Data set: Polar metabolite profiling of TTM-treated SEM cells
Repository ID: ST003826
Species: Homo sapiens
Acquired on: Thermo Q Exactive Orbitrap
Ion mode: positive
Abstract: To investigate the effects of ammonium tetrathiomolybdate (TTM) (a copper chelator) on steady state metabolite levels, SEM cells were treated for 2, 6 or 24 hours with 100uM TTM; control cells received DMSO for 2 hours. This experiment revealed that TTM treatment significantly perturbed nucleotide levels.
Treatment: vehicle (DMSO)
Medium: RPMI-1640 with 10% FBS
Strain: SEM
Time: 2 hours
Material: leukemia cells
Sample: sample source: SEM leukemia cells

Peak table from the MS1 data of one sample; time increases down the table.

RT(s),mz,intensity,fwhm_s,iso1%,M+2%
573,107.054,2.4e5,15,-,-
573,353.125,1.9e5,10,-,-
573,168.066,1.9e5,59,-,-
573,155.107,1.4e5,10,-,-
573,335.109,1.2e5,6,-,-
574,236.113,1.9e5,28,-,-
574,211.072,1.8e5,12,-,-
574,406.136,1.6e5,17,-,-
575,427.107,9.1e5,12,-,-
575,395.162,8.4e5,13,-,-
575,339.109,4.7e5,14,-,-
575,298.097,3.5e5,23,-,-
575,178.123,2.4e5,52,-,-
575,184.093,2.0e5,17,-,-
575,198.053,2.0e5,7,-,-
575,188.092,1.9e5,22,-,-
575,275.040,1.6e5,7,-,-
575,345.130,1.6e5,12,-,-
575,147.092,1.3e5,14,-,-
575,377.120,1.3e5,6,-,-
576,286.069,2.5e5,8,-,-
576,363.188,2.1e5,8,-,-
576,115.087,1.4e5,9,-,-
578,389.121,3.2e5,20,-,-
578,289.055,1.5e5,12,-,-
578,114.111,1.4e5,22,-,-
579,247.141,2.0e5,10,-,-
579,345.106,1.8e5,10,-,-
579,184.103,1.4e5,7,-,-
579,713.123,1.3e5,14,-,-
581,164.092,2.1e5,47,-,-
581,184.054,1.5e5,16,-,-
582,88.040,7.7e5,17,-,-
582,192.051,3.0e5,12,-,-
582,711.122,2.8e5,17,-,-
582,748.102,2.0e5,13,-,-
582,536.167,1.3e5,16,-,-
582,283.093,1.1e5,8,-,-
583,139.056,8.4e5,12,-,-
583,380.120,6.3e5,56,-,-
583,691.140,4.6e5,15,39,-
583,274.069,4.2e5,12,-,-
583,530.056,3.3e5,12,-,-
583,376.027,3.1e5,16,-,-
583,449.339,2.3e5,417,-,-
583,74.024,2.3e5,32,-,-
583,355.012,2.3e5,12,-,-
583,120.102,2.2e5,17,-,-
583,239.067,1.9e5,15,-,-
583,484.167,1.8e5,16,-,-
583,357.009,1.8e5,8,-,-
583,203.055,1.7e5,15,-,-
583,283.122,1.6e5,14,-,-
583,357.082,1.5e5,13,-,-
583,395.996,1.5e5,13,-,-
583,428.141,1.4e5,6,-,-
583,312.129,1.4e5,10,-,-
583,486.147,1.2e5,9,-,-
583,358.124,1.2e5,12,-,-
584,315.081,4.3e5,12,-,-
584,156.042,4.1e5,31,-,-
584,563.123,3.6e5,16,-,-
584,319.114,3.6e5,35,-,-
584,224.056,2.2e5,17,-,-
584,468.136,2.2e5,20,-,-
584,560.080,2.0e5,13,-,-
584,241.082,1.7e5,23,-,-
584,464.141,1.4e5,23,-,-
584,313.104,1.2e5,13,-,-
584,244.191,1.1e5,12,-,-
585,710.119,8.6e5,16,-,-
585,404.120,3.0e5,17,-,-
585,273.072,3.0e5,17,-,-
585,137.058,1.5e5,7,-,-
586,543.027,4.1e5,10,-,-
586,254.066,3.0e5,20,-,-
586,529.050,2.1e5,12,-,-
586,299.088,2.0e5,12,-,-
586,207.059,1.9e5,20,-,-
586,140.011,1.9e5,14,-,-
586,250.052,1.8e5,12,-,-
586,166.051,1.6e5,23,-,-
587,185.071,8.5e5,37,-,-
587,222.030,7.6e5,17,-,-
587,214.035,4.8e5,14,-,-
587,98.984,4.5e5,25,-,-
587,171.186,3.0e5,260,-,-
587,415.010,2.4e5,94,-,-
587,86.097,2.4e5,37,-,-
587,349.125,2.2e5,36,-,-
587,716.158,2.1e5,16,-,-
587,336.141,1.9e5,13,-,-
587,185.045,1.7e5,15,-,-
587,109.102,1.7e5,17,-,-
587,309.080,1.5e5,7,-,-
587,136.022,1.3e5,15,-,-
587,377.119,1.2e5,7,-,-
589,174.077,5.6e5,42,-,-
589,234.077,4.3e5,17,-,-
589,210.061,2.2e5,13,-,-
589,448.365,1.9e5,66,-,-
589,193.009,1.8e5,18,-,-
589,284.098,1.7e5,10,-,-
589,166.027,1.5e5,6,-,-
589,341.219,1.5e5,8,-,-
589,128.144,1.4e5,53,-,-
589,264.072,1.4e5,13,-,-
590,173.021,4.3e5,13,-,-
590,184.087,3.9e5,38,-,-
590,166.061,3.0e5,31,-,-
590,144.175,1.7e5,130,-,-
591,166.064,7.6e5,8,-,-
591,279.119,5.4e5,14,-,-
591,286.104,4.2e5,15,-,-
591,263.050,3.5e5,38,-,-
591,399.087,1.7e5,15,-,-
591,366.084,1.6e5,10,-,-
591,420.065,1.5e5,20,-,-
592,489.116,8.1e5,13,26,-
592,258.110,8.0e5,6,-,-
592,184.085,8.0e5,36,-,-
592,128.035,5.1e5,65,-,-
592,201.088,2.9e5,18,-,-
592,252.138,2.5e5,38,-,-
592,356.099,2.5e5,10,-,-
592,173.056,2.5e5,14,-,-
592,145.170,2.5e5,179,-,-
592,179.075,2.3e5,15,-,-
592,143.082,2.2e5,22,-,-
592,192.068,2.1e5,24,-,-
592,214.228,2.0e5,15,-,-
592,105.104,1.9e5,28,-,-
592,378.070,1.7e5,6,-,-
592,153.103,1.7e5,18,-,-
592,249.120,1.7e5,9,-,-
592,297.193,1.7e5,53,-,-
592,74.060,1.6e5,21,-,-
592,388.088,1.5e5,12,-,-
592,336.130,1.4e5,10,-,-
592,287.124,1.4e5,10,-,-
592,132.102,1.3e5,10,-,-
592,414.104,1.1e5,10,-,-
592,482.407,1.0e5,12,-,-
593,359.062,6.7e5,20,-,-
593,161.129,6.0e5,22,-,-
593,611.104,4.5e5,15,-,-
593,284.077,3.6e5,13,-,-
593,321.054,3.1e5,10,-,-
593,257.077,2.9e5,18,-,-
593,184.090,2.9e5,24,-,-
593,379.107,2.4e5,16,-,-
593,166.098,2.4e5,58,-,-
593,72.045,2.3e5,36,-,-
593,448.049,1.9e5,14,-,-
593,301.054,1.8e5,25,-,-
593,421.336,1.6e5,20,-,-
593,398.072,1.2e5,17,-,-
594,277.151,3.8e5,14,-,-
594,450.020,3.7e5,21,-,-
594,435.101,2.1e5,27,-,-
594,965.102,1.6e5,15,-,-
594,312.072,1.5e5,23,-,-
594,413.023,1.4e5,28,-,-
594,357.124,1.3e5,13,-,-
596,396.065,1.9e5,14,-,-
596,428.141,1.9e5,71,-,-
596,103.039,1.9e5,25,-,-
596,116.144,1.2e5,9,-,-
596,106.112,1.1e5,14,-,-
596,101.060,9.2e4,10,-,-
597,360.141,3.3e5,22,-,-
597,212.044,2.1e5,9,-,-
597,136.022,1.5e5,49,-,-
597,271.093,1.4e5,32,-,-
597,114.115,1.4e5,29,-,-
597,328.115,1.2e5,9,-,-
598,374.109,7.0e5,30,-,-
599,104.111,3.0e5,22,-,-
600,405.010,3.2e5,15,-,-
600,542.137,1.8e5,17,-,-
600,280.151,1.3e5,6,-,-
601,773.154,9.3e5,14,25,-
601,138.055,7.3e5,22,-,-
601,245.114,5.0e5,16,-,-
601,324.060,2.3e5,13,-,-
601,227.067,2.1e5,21,-,-
601,95.061,1.3e5,8,-,-
601,652.054,1.3e5,9,-,-
601,315.072,1.1e5,8,-,-
602,339.121,5.2e5,13,-,-
602,361.103,2.1e5,8,-,-
602,615.156,2.0e5,16,-,-
602,263.077,1.6e5,38,-,-
602,320.109,1.5e5,14,-,-
602,199.181,1.4e5,12,-,-
602,322.018,1.4e5,9,-,-
602,112.051,1.3e5,17,-,-
602,646.046,1.1e5,9,-,-
604,394.135,5.9e5,32,-,-
604,791.156,3.5e5,14,-,-
604,757.090,2.5e5,13,-,-
604,188.053,2.2e5,12,-,-
604,377.159,2.1e5,18,-,-
604,260.054,2.0e5,9,-,-
604,576.179,2.0e5,18,-,-
604,276.119,1.8e5,28,-,-
604,181.061,1.4e5,67,-,-
604,295.212,1.3e5,54,-,-
604,198.149,1.2e5,15,-,-
604,123.092,1.2e5,18,-,-
604,100.076,1.1e5,24,-,-
605,279.130,3.3e5,13,-,-
605,625.117,2.8e5,16,-,-
605,244.049,2.1e5,17,-,-
605,284.033,1.8e5,21,-,-
605,813.139,1.6e5,14,-,-
605,147.092,1.6e5,37,-,-
605,294.055,1.6e5,25,-,-
605,210.101,1.4e5,25,-,-
605,269.049,1.3e5,22,-,-
605,442.121,1.1e5,8,-,-
606,167.069,6.0e5,24,-,-
606,630.072,5.1e5,17,-,-
606,196.082,5.1e5,23,-,-
606,270.045,4.8e5,24,-,-
606,117.114,3.6e5,18,-,-
606,210.035,1.8e5,12,-,-
606,395.996,1.7e5,34,-,-
606,536.167,1.6e5,17,-,-
607,340.065,2.8e5,10,-,-
607,117.139,1.2e5,12,-,-
607,201.088,1.0e5,14,-,-
607,179.075,1.0e5,9,-,-
607,380.338,1.0e5,12,-,-
608,315.120,1.5e5,12,-,-
608,109.102,1.5e5,45,-,-
609,265.112,7.8e5,25,-,-
609,122.072,2.2e5,31,-,-
609,133.061,1.8e5,5,-,-
609,421.337,1.6e5,129,-,-
609,116.144,1.4e5,13,-,-
609,333.130,1.2e5,13,-,-
611,215.056,3.8e5,15,-,-
611,229.082,1.8e5,23,-,-
612,233.066,6.3e5,14,-,-
612,231.098,5.0e5,15,-,-
612,278.124,2.8e5,17,-,-
612,356.130,1.8e5,22,-,-
612,144.139,1.6e5,34,-,-
612,73.076,1.5e5,15,-,-
612,236.125,1.4e5,15,-,-
612,277.140,1.4e5,6,-,-
612,150.076,1.3e5,17,-,-
612,220.046,1.1e5,9,-,-
612,197.045,1.1e5,10,-,-
612,416.002,1.1e5,14,-,-
614,323.117,1.4e5,25,-,-
614,291.119,1.3e5,10,-,-
614,216.087,9.9e4,9,-,-
615,249.046,8.6e5,15,-,-
615,473.266,2.4e5,173,-,-
615,431.131,2.2e5,52,-,-
615,249.120,1.9e5,17,-,-
615,129.103,1.7e5,54,-,-
615,436.060,1.6e5,16,-,-
615,349.125,1.4e5,44,-,-
615,207.070,1.3e5,6,-,-
615,173.056,1.3e5,27,-,-
615,453.184,1.3e5,9,-,-
615,181.098,1.1e5,23,-,-
615,510.147,1.0e5,12,-,-
615,95.061,9.8e4,12,-,-
616,312.129,7.8e5,14,-,-
616,289.054,6.2e5,14,-,-
616,414.078,5.4e5,17,-,-
616,173.045,3.0e5,14,-,-
616,335.109,2.5e5,43,-,-
616,171.041,2.5e5,13,-,-
616,217.032,1.9e5,13,-,-
616,365.070,1.8e5,30,-,-
616,305.027,1.6e5,12,-,-
616,461.016,1.5e5,12,-,-
616,349.055,1.2e5,8,-,-
616,382.078,1.1e5,8,-,-
616,456.136,1.1e5,10,-,-
616,341.219,9.7e4,10,-,-
616,231.062,9.7e4,7,-,-
617,305.049,1.6e5,13,-,-
617,241.032,1.3e5,9,-,-
617,209.086,1.1e5,15,-,-
619,164.056,6.8e5,14,-,-
619,209.004,3.1e5,22,-,-
619,235.093,2.9e5,25,-,-
619,269.077,2.8e5,24,-,-
619,315.083,2.8e5,17,-,-
619,352.105,2.7e5,21,-,-
619,319.125,2.6e5,13,-,-
619,360.114,1.8e5,28,-,-
619,321.130,1.4e5,45,-,-
619,371.109,1.3e5,47,-,-
619,442.120,1.2e5,15,-,-
619,419.131,1.2e5,10,-,-
619,226.056,1.2e5,6,-,-
619,259.045,1.1e5,5,-,-
619,363.054,1.0e5,8,-,-
620,326.109,6.0e5,54,-,-
620,327.083,2.2e5,20,-,-
620,386.072,2.0e5,22,-,-
620,444.136,1.3e5,27,-,-
620,351.104,1.2e5,8,-,-
620,373.125,1.1e5,10,-,-
620,390.152,1.0e5,13,-,-
620,373.076,9.1e4,14,-,-
621,307.066,2.0e5,32,-,-
621,231.012,1.7e5,22,-,-
621,367.095,1.6e5,30,-,-
621,391.136,1.4e5,31,-,-
621,198.149,1.1e5,22,-,-
621,368.062,1.0e5,6,-,-
622,352.124,6.3e5,42,-,-
622,403.086,1.8e5,24,-,-
622,252.993,1.7e5,14,-,-
622,302.099,1.4e5,10,-,-
623,482.998,2.2e5,13,-,-
623,329.099,1.5e5,73,-,-
623,226.035,1.3e5,19,-,-
623,331.065,1.2e5,14,-,-
623,227.067,1.2e5,19,-,-
623,329.049,1.2e5,7,-,-
623,282.061,1.0e5,13,-,-
623,199.181,9.4e4,9,-,-
624,244.046,6.7e5,35,-,-
624,480.136,3.0e5,53,-,-
624,266.028,1.6e5,12,-,-
624,361.125,1.4e5,32,-,-
624,140.035,1.3e5,59,-,-
624,316.125,1.3e5,6,-,-
624,276.108,1.3e5,29,-,-
624,478.120,1.0e5,15,-,-
626,207.062,1.5e5,21,-,-
626,353.128,1.1e5,5,-,-
628,142.027,2.8e5,23,-,-
628,243.027,2.4e5,16,-,-
628,290.146,1.4e5,7,-,-
628,498.146,1.2e5,9,-,-
629,203.067,2.1e5,34,-,-
629,132.102,1.1e5,6,-,-
629,141.066,1.0e5,9,-,-
629,341.219,9.8e4,7,-,-
630,335.074,7.2e5,12,-,-
630,183.113,3.1e5,28,-,-
630,243.098,1.9e5,37,-,-
630,327.072,1.4e5,20,-,-
630,354.083,1.2e5,8,-,-
630,536.166,1.1e5,8,-,-
630,464.141,1.0e5,12,-,-
630,413.023,9.8e4,12,-,-
631,267.091,3.5e5,51,-,-
631,391.088,3.4e5,23,-,-
631,316.114,3.3e5,27,-,-
631,295.125,2.3e5,20,-,-
631,299.088,1.9e5,47,-,-
631,431.081,1.8e5,19,-,-
631,395.130,1.8e5,49,-,-
631,283.019,1.6e5,12,-,-
631,185.056,1.4e5,24,-,-
631,157.134,1.4e5,67,-,-
631,201.088,1.4e5,12,-,-
631,274.033,1.3e5,6,-,-
631,152.035,1.1e5,7,-,-
631,277.054,9.6e4,7,-,-
633,172.061,8.1e5,19,-,-
633,198.040,3.0e5,25,-,-
633,223.075,1.8e5,17,-,-
633,222.983,1.7e5,5,-,-
633,301.054,1.4e5,10,-,-
633,454.157,1.3e5,22,-,-
633,256.092,1.3e5,10,-,-
633,389.071,1.2e5,21,-,-
633,356.098,1.1e5,12,-,-
633,357.056,9.6e4,5,-,-
634,150.998,2.2e5,10,-,-
634,117.066,1.5e5,27,-,-
634,100.076,1.1e5,14,-,-
635,246.061,7.3e5,34,-,-
635,201.051,2.1e5,29,-,-
635,482.152,1.4e5,17,-,-
635,401.071,1.2e5,10,-,-
635,490.120,1.2e5,8,-,-
635,336.130,1.1e5,37,-,-
636,296.098,9.7e5,53,14,-
636,263.088,6.2e5,38,-,-
636,316.067,4.2e5,73,-,-
636,365.119,3.4e5,34,-,-
636,218.066,3.3e5,73,-,-
636,275.038,1.5e5,10,-,-
636,273.109,1.2e5,15,-,-
636,190.050,1.1e5,8,-,-
637,248.077,9.4e5,71,-,-
637,350.109,9.1e5,34,-,-
